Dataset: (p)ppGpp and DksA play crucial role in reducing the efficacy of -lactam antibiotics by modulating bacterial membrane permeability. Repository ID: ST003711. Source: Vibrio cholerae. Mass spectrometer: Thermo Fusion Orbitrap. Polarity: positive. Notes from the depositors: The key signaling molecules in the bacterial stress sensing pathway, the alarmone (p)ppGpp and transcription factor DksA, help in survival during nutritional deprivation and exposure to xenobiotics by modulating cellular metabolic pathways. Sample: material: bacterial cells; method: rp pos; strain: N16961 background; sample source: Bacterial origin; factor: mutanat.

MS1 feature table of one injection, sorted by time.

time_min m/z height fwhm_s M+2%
2.94 163.940 6.7e3 97 -
2.94 326.057 6.7e3 12 -
2.94 243.232 5.2e3 135 -
2.94 376.260 4.3e3 19 -
2.94 201.112 3.4e3 42 -
2.94 609.093 2.4e3 14 -
2.97 281.074 1.9e4 14 -
2.97 449.122 5.6e3 129 -
2.97 206.199 4.1e3 18 -
2.97 241.253 3.6e3 32 -
2.97 176.985 3.4e3 16 -
2.97 319.062 3.4e3 23 -
2.97 226.159 3.3e3 34 -
3.00 157.047 5.6e3 7 -
3.00 128.107 3.5e3 19 -
3.00 270.251 3.1e3 37 -
3.03 129.127 2.9e4 454 -
3.03 195.123 7.3e3 42 -
3.03 74.068 5.6e3 55 -
3.03 213.123 3.8e3 32 -
3.03 301.059 3.7e3 25 -
3.03 405.010 3.4e3 21 -
3.06 291.119 9.7e3 14 -
3.06 183.101 9.4e3 21 -
3.06 308.583 7.2e3 11 -
3.06 260.096 7.0e3 14 -
3.06 187.169 4.4e3 85 -
3.06 255.196 3.9e3 46 -
3.08 148.976 3.2e4 27 -
3.08 711.127 5.1e3 19 -
3.08 166.072 4.8e3 7 -
3.08 191.179 4.8e3 48 -
3.11 635.141 2.2e4 23 -
3.11 156.138 2.0e4 11 -
3.11 130.965 1.7e4 18 -
3.11 657.124 7.4e3 21 -
3.11 248.077 6.9e3 11 -
3.11 431.068 5.8e3 62 -
3.11 421.322 5.7e3 80 -
3.11 81.045 4.2e3 67 -
3.11 115.087 2.6e3 11 -
3.14 220.064 2.4e4 12 -
3.14 637.117 8.1e3 23 -
3.14 149.096 6.6e3 204 -
3.14 253.253 5.4e3 42 -
3.14 260.161 5.2e3 7 -
3.14 667.079 4.6e3 12 -
3.14 251.237 3.9e3 19 -
3.14 450.115 3.1e3 23 -
3.14 81.053 3.1e3 28 -
3.14 163.075 3.0e3 16 -
3.17 141.091 1.2e4 21 -
3.17 133.101 1.2e4 159 -
3.17 122.068 8.2e3 131 -
3.17 131.107 5.0e3 113 -
3.17 179.106 5.0e3 18 -
3.17 267.196 3.4e3 11 -
3.17 391.115 3.4e3 23 -
3.17 124.120 3.2e3 18 -
3.17 70.065 3.1e3 28 -
3.17 175.111 2.6e3 12 -
3.20 227.938 8.9e3 99 -
3.20 243.196 4.5e3 25 -
3.20 594.158 4.0e3 18 -
3.20 256.160 4.0e3 11 -
3.20 272.230 3.8e3 19 -
3.20 428.037 3.5e3 34 -
3.20 206.198 3.5e3 25 -
3.23 166.986 4.9e3 149 -
3.23 129.054 4.8e3 11 -
3.23 145.086 4.0e3 41 -
3.23 206.067 3.1e3 25 -
3.26 356.069 1.1e4 163 -
3.26 115.039 6.2e3 14 -
3.26 158.081 5.7e3 37 -
3.26 102.063 3.7e3 9 -
3.26 362.985 3.1e3 12 -
3.26 197.117 2.8e3 28 -
3.26 151.975 2.8e3 27 -
3.29 227.201 1.6e4 575 -
3.29 127.050 1.3e4 9 -
3.29 394.347 5.7e3 51 -
3.29 142.167 4.3e3 60 -
3.29 198.074 4.3e3 7 -
3.29 245.949 3.6e3 23 -
3.32 215.139 1.9e4 9 -
3.32 127.075 1.7e4 195 -
3.32 97.065 1.4e4 349 -
3.32 217.107 6.4e3 37 -
3.32 137.060 5.9e3 74 -
3.32 236.209 4.1e3 99 -
3.32 392.288 3.9e3 51 -
3.32 313.214 2.7e3 9 -
3.32 152.017 2.6e3 14 -
3.35 375.095 1.4e4 191 -
3.35 129.055 1.2e4 7 -
3.35 169.159 1.1e4 438 -
3.35 111.044 9.4e3 66 -
3.35 77.060 8.2e3 213 -
3.35 119.070 5.3e3 158 -
3.35 231.196 4.1e3 16 -
3.35 177.007 4.0e3 19 -
3.35 159.113 3.1e3 18 -
3.35 203.128 3.0e3 14 -
3.35 194.147 2.7e3 16 -
3.38 169.047 2.9e4 9 -
3.38 205.195 1.9e4 436 -
3.38 276.155 1.5e4 7 -
3.38 173.154 7.9e3 156 -
3.38 165.164 6.0e3 248 -
3.38 215.201 5.5e3 112 -
3.38 83.049 5.0e3 43 -
3.38 226.159 4.9e3 37 -
3.38 428.381 3.5e3 28 -
3.38 203.107 3.2e3 46 -
3.38 176.984 2.8e3 16 -
3.41 217.216 2.8e4 300 -
3.41 203.179 7.1e3 136 -
3.41 146.938 5.1e3 16 -
3.41 313.274 5.1e3 143 -
3.41 520.139 4.6e3 18 -
3.41 136.120 3.4e3 23 -
3.41 376.260 2.7e3 11 -
3.44 148.976 3.3e4 14 -
3.44 141.091 1.0e4 18 -
3.44 259.092 9.8e3 9 -
3.44 265.253 6.1e3 193 -
3.44 159.065 4.4e3 110 -
3.44 128.107 4.2e3 32 -
3.44 348.159 3.7e3 21 -
3.44 251.201 3.5e3 21 -
3.47 207.211 4.2e3 25 -
3.47 236.173 3.9e3 18 -
3.47 163.039 3.2e3 12 -
3.50 334.161 1.1e4 9 -
3.50 346.161 8.6e3 11 -
3.50 306.081 8.4e3 7 -
3.50 374.103 7.3e3 50 -
3.50 223.160 5.6e3 27 -
3.50 442.301 4.4e3 27 -
3.50 143.082 4.1e3 21 -
3.50 289.238 3.9e3 19 -
3.50 267.196 2.5e3 11 -
3.50 160.097 2.5e3 12 -
3.53 183.101 1.1e4 19 -
3.53 155.070 5.8e3 41 -
3.53 177.127 4.2e3 14 -
3.53 431.086 3.9e3 12 -
3.53 272.267 3.6e3 34 -
3.53 145.035 3.3e3 32 -
3.53 141.066 3.1e3 19 -
3.56 159.102 6.5e3 243 -
3.56 179.179 4.4e3 21 -
3.56 227.164 4.1e3 32 -
3.56 225.149 3.4e3 35 -
3.56 241.253 3.2e3 34 -
3.56 137.030 3.1e3 16 -
3.59 248.967 9.0e3 99 -
3.59 140.032 7.1e3 58 -
3.59 165.127 5.4e3 166 -
3.59 172.141 5.0e3 25 -
3.59 205.122 4.4e3 41 -
3.59 239.149 3.7e3 18 -
3.59 297.279 3.2e3 41 -
3.59 450.113 3.1e3 18 -
3.59 258.251 3.1e3 19 -
3.59 206.067 2.9e3 14 -
3.62 120.981 1.8e4 19 -
3.62 179.143 7.4e3 143 -
3.62 115.039 5.7e3 18 -
3.62 131.107 5.0e3 27 -
3.62 702.092 4.9e3 30 -
3.62 80.948 4.5e3 44 -
3.62 255.196 3.8e3 14 -
3.62 241.180 3.7e3 21 -
3.65 680.110 9.2e3 35 -
3.65 594.158 4.2e3 7 -
3.65 306.243 3.0e3 32 -
3.67 225.182 8.1e3 23 -
3.67 139.139 5.0e3 101 -
3.67 217.159 3.4e3 37 -
3.67 141.055 2.7e3 14 -
3.70 139.018 1.7e4 369 -
3.70 380.112 1.4e4 7 -
3.70 346.055 6.4e3 37 -
3.70 150.113 3.8e3 16 -
3.73 234.097 2.2e4 32 -
3.73 229.144 4.9e3 16 -
3.73 223.160 4.6e3 18 -
3.73 256.079 4.5e3 25 -
3.73 173.079 4.3e3 46 -
3.73 359.211 4.0e3 16 -
3.73 241.205 3.8e3 60 -
3.73 81.045 3.4e3 9 -
3.76 265.216 4.0e3 30 -
3.76 251.237 4.0e3 25 -
3.76 151.975 3.7e3 19 -
3.79 464.131 5.9e3 124 -
3.79 219.211 4.1e3 16 -
3.79 280.097 3.8e3 37 -
